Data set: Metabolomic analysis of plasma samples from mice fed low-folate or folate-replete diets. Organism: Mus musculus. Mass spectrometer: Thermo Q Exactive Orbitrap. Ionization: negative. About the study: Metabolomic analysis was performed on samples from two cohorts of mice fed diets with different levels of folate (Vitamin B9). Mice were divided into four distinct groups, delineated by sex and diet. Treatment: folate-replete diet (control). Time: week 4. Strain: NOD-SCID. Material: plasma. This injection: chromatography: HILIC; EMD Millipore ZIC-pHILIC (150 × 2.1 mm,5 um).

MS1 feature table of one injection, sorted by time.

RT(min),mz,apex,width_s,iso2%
9.20,99.045,9.0e4,18,-
9.20,843.565,7.3e4,72,-
9.20,215.812,5.5e4,12,-
9.20,214.997,4.6e4,12,-
9.20,283.038,4.3e4,15,-
9.22,205.053,1.6e5,20,-
9.22,239.023,1.3e5,16,-
9.22,97.030,1.2e5,23,-
9.22,72.993,1.2e5,12,-
9.22,307.085,7.6e4,18,-
9.22,324.119,7.2e4,10,-
9.22,396.097,5.9e4,13,-
9.22,465.306,5.4e4,12,-
9.22,894.592,5.2e4,5,-
9.22,166.058,4.9e4,16,-
9.22,329.097,4.5e4,10,-
9.22,136.992,4.5e4,14,-
9.24,221.801,3.9e5,101,-
9.24,444.087,2.9e5,22,-
9.24,554.160,2.8e5,31,-
9.24,239.065,2.4e5,8,-
9.24,535.157,2.2e5,7,-
9.24,300.121,1.9e5,15,-
9.24,187.109,1.9e5,12,-
9.24,322.114,1.2e5,8,-
9.24,214.949,1.0e5,6,-
9.24,427.073,9.5e4,13,-
9.24,231.099,8.3e4,16,-
9.24,265.020,7.4e4,18,-
9.24,393.103,6.8e4,24,-
9.24,380.073,5.9e4,8,-
9.24,204.034,5.4e4,7,-
9.24,123.905,5.4e4,13,-
9.24,168.047,5.0e4,10,-
9.24,366.918,3.9e4,7,-
9.24,85.009,3.6e4,6,-
9.24,155.083,3.4e4,15,-
9.26,203.021,4.2e5,8,-
9.26,367.082,2.6e5,31,-
9.26,187.073,1.9e5,9,-
9.26,367.087,1.6e5,16,-
9.26,238.987,1.3e5,15,-
9.26,227.065,1.2e5,8,-
9.26,385.093,1.2e5,8,-
9.26,403.104,1.1e5,8,-
9.26,549.057,1.1e5,9,-
9.26,397.081,9.4e4,33,-
9.26,183.103,8.2e4,9,-
9.26,534.160,6.9e4,8,-
9.26,280.926,6.5e4,9,-
9.26,371.073,6.2e4,5,-
9.26,548.061,5.1e4,9,-
9.26,170.119,4.9e4,5,-
9.26,282.924,4.8e4,6,-
9.26,232.083,4.6e4,9,-
9.26,219.170,4.5e4,24,-
9.26,260.078,4.1e4,8,-
9.26,152.036,4.1e4,50,-
9.26,77.970,4.1e4,45,-
9.28,126.003,4.3e5,3,-
9.28,145.056,4.0e5,7,-
9.28,356.151,2.7e5,9,-
9.28,108.013,2.3e5,9,-
9.28,481.165,2.2e5,8,-
9.28,333.112,2.2e5,6,-
9.28,288.076,1.8e5,8,-
9.28,205.018,1.4e5,9,-
9.28,315.102,7.0e4,8,-
9.28,227.104,6.9e4,9,-
9.28,189.077,6.3e4,14,-
9.28,378.086,5.0e4,16,-
9.28,159.078,4.8e4,9,-
9.28,213.050,4.4e4,7,-
9.30,261.055,2.1e5,12,-
9.30,139.007,1.9e5,7,-
9.30,146.046,1.7e5,9,-
9.30,495.164,1.5e5,8,-
9.30,329.088,1.5e5,7,-
9.30,459.170,1.4e5,7,-
9.30,438.985,1.1e5,9,-
9.30,378.074,1.1e5,13,-
9.30,252.055,9.7e4,8,-
9.30,183.018,8.3e4,14,-
9.30,185.155,7.8e4,25,-
9.30,365.137,7.6e4,9,-
9.30,633.179,6.4e4,36,-
9.30,333.051,6.2e4,6,-
9.30,503.147,5.7e4,9,-
9.30,930.659,5.4e4,6,-
9.30,286.912,5.0e4,9,-
9.30,122.025,5.0e4,16,-
9.30,229.997,3.9e4,12,-
9.30,170.046,3.8e4,12,-
9.30,74.994,3.4e4,9,-
9.32,146.059,4.4e5,10,-
9.32,335.096,4.1e5,27,-
9.32,225.796,3.4e5,92,-
9.32,319.028,3.0e5,8,-
9.32,125.036,2.4e5,13,-
9.32,460.110,2.1e5,8,-
